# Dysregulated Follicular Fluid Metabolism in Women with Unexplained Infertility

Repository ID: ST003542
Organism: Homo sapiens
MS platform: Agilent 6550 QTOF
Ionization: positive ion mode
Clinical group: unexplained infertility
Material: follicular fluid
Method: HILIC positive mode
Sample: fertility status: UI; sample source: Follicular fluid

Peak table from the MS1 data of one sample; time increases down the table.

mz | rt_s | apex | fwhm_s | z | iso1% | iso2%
480.2800 | 429 | 1.9e3 | 26 | - | - | -
346.1398 | 429 | 1.7e3 | 22 | - | - | -
437.0137 | 429 | 1.5e3 | 15 | - | - | -
814.6245 | 429 | 1.4e3 | 22 | - | - | -
205.1524 | 433 | 8.8e3 | 26 | - | - | -
263.1027 | 433 | 8.7e3 | 26 | - | - | -
365.2032 | 433 | 7.6e3 | 26 | - | - | -
407.1929 | 433 | 6.2e3 | 32 | 1 | 34 | -
275.1023 | 433 | 6.0e3 | 30 | - | - | -
448.2581 | 433 | 4.1e3 | 32 | 1 | 37 | -
246.1794 | 433 | 3.9e3 | 22 | - | - | -
434.2390 | 433 | 3.5e3 | 32 | - | - | -
381.2114 | 433 | 3.2e3 | 45 | - | - | -
369.1834 | 433 | 3.1e3 | 22 | - | - | -
492.2446 | 433 | 3.1e3 | 178 | - | - | -
247.1088 | 433 | 2.9e3 | 22 | - | - | -
119.0596 | 433 | 2.9e3 | 33 | - | - | -
519.2954 | 433 | 2.8e3 | 53 | - | - | -
157.1045 | 433 | 2.7e3 | 22 | - | - | -
477.2837 | 433 | 2.6e3 | 22 | - | - | -
491.2970 | 433 | 2.4e3 | 26 | - | - | -
111.0895 | 433 | 2.4e3 | 19 | - | - | -
394.2129 | 433 | 2.3e3 | 22 | - | - | -
434.2712 | 433 | 2.3e3 | 22 | - | - | -
426.2063 | 433 | 2.2e3 | 26 | - | - | -
269.1571 | 433 | 2.2e3 | 15 | - | - | -
226.1098 | 433 | 2.2e3 | 18 | - | - | -
420.2565 | 433 | 2.2e3 | 22 | - | - | -
388.1466 | 433 | 2.2e3 | 19 | - | - | -
478.2289 | 433 | 2.1e3 | 19 | - | - | -
346.1747 | 433 | 2.1e3 | 26 | - | - | -
406.2447 | 433 | 2.0e3 | 39 | - | - | -
667.3785 | 433 | 1.9e3 | 18 | - | - | -
210.1321 | 433 | 1.8e3 | 26 | - | - | -
624.3378 | 433 | 1.8e3 | 18 | - | - | -
318.1448 | 433 | 1.8e3 | 15 | - | - | -
611.2825 | 433 | 1.8e3 | 18 | - | - | -
594.3571 | 433 | 1.7e3 | 26 | - | - | -
464.2830 | 433 | 1.6e3 | 22 | - | - | -
724.4013 | 433 | 1.6e3 | 15 | - | - | -
521.3060 | 433 | 1.6e3 | 18 | - | - | -
201.1003 | 433 | 1.5e3 | 22 | - | - | -
579.3244 | 433 | 1.5e3 | 18 | - | - | -
636.3446 | 433 | 1.4e3 | 15 | - | - | -
356.1684 | 433 | 1.4e3 | 22 | - | - | -
465.2446 | 433 | 1.4e3 | 22 | - | - | -
351.2062 | 437 | 9.9e3 | 22 | - | - | -
240.1240 | 437 | 9.2e3 | 19 | 1 | 21 | -
395.2285 | 437 | 9.1e3 | 32 | - | - | -
379.1979 | 437 | 8.0e3 | 32 | - | - | -
468.2456 | 437 | 7.6e3 | 32 | 1 | 29 | -
234.1315 | 437 | 7.5e3 | 15 | - | - | -
480.2457 | 437 | 5.5e3 | 22 | - | - | -
191.0737 | 437 | 5.2e3 | 18 | - | - | -
191.1363 | 437 | 5.0e3 | 22 | - | - | -
231.1668 | 437 | 4.4e3 | 15 | - | - | -
539.2837 | 437 | 4.3e3 | 28 | - | - | -
295.1300 | 437 | 3.8e3 | 44 | - | - | -
185.1370 | 437 | 3.5e3 | 22 | - | - | -
451.2226 | 437 | 3.3e3 | 19 | - | - | -
535.2871 | 437 | 3.3e3 | 49 | - | - | -
565.2990 | 437 | 3.2e3 | 55 | - | - | -
192.0727 | 437 | 3.1e3 | 18 | - | - | -
608.3403 | 437 | 3.0e3 | 42 | - | - | -
455.2709 | 437 | 2.9e3 | 36 | - | - | -
507.2916 | 437 | 2.9e3 | 28 | - | - | -
339.1939 | 437 | 2.8e3 | 34 | - | - | -
551.2814 | 437 | 2.7e3 | 52 | - | - | -
115.0854 | 437 | 2.7e3 | 15 | - | - | -
496.2401 | 437 | 2.6e3 | 22 | - | - | -
382.1967 | 437 | 2.6e3 | 18 | - | - | -
169.0939 | 437 | 2.6e3 | 22 | - | - | -
496.2968 | 437 | 2.5e3 | 19 | - | - | -
478.2668 | 437 | 2.5e3 | 22 | - | - | -
467.2715 | 437 | 2.5e3 | 22 | - | - | -
553.2977 | 437 | 2.4e3 | 62 | - | - | -
157.1419 | 437 | 2.4e3 | 18 | - | - | -
547.2859 | 437 | 2.3e3 | 22 | - | - | -
551.3192 | 437 | 2.2e3 | 22 | - | - | -
521.2717 | 437 | 2.2e3 | 18 | - | - | -
508.2826 | 437 | 2.1e3 | 55 | - | - | -
510.2578 | 437 | 2.1e3 | 18 | - | - | -
583.3319 | 437 | 1.9e3 | 22 | - | - | -
242.1945 | 437 | 1.9e3 | 22 | - | - | -
722.4180 | 437 | 1.9e3 | 18 | - | - | -
107.0586 | 437 | 1.9e3 | 15 | - | - | -
238.1086 | 437 | 1.9e3 | 22 | - | - | -
277.1183 | 437 | 1.6e3 | 22 | - | - | -
563.2817 | 437 | 1.6e3 | 38 | - | - | -
533.2703 | 437 | 1.6e3 | 18 | - | - | -
553.3408 | 437 | 1.5e3 | 15 | - | - | -
506.2721 | 437 | 1.4e3 | 15 | - | - | -
606.3241 | 437 | 1.3e3 | 26 | - | - | -
298.1772 | 441 | 9.3e3 | 28 | - | - | -
125.0697 | 441 | 9.1e3 | 22 | - | - | -
153.0642 | 441 | 8.9e3 | 18 | - | - | -
511.2879 | 441 | 8.1e3 | 26 | 1 | 38 | -
483.2913 | 441 | 6.1e3 | 26 | 1 | 39 | -
412.2542 | 441 | 6.0e3 | 22 | 1 | 40 | -
422.2394 | 441 | 5.4e3 | 28 | - | - | -
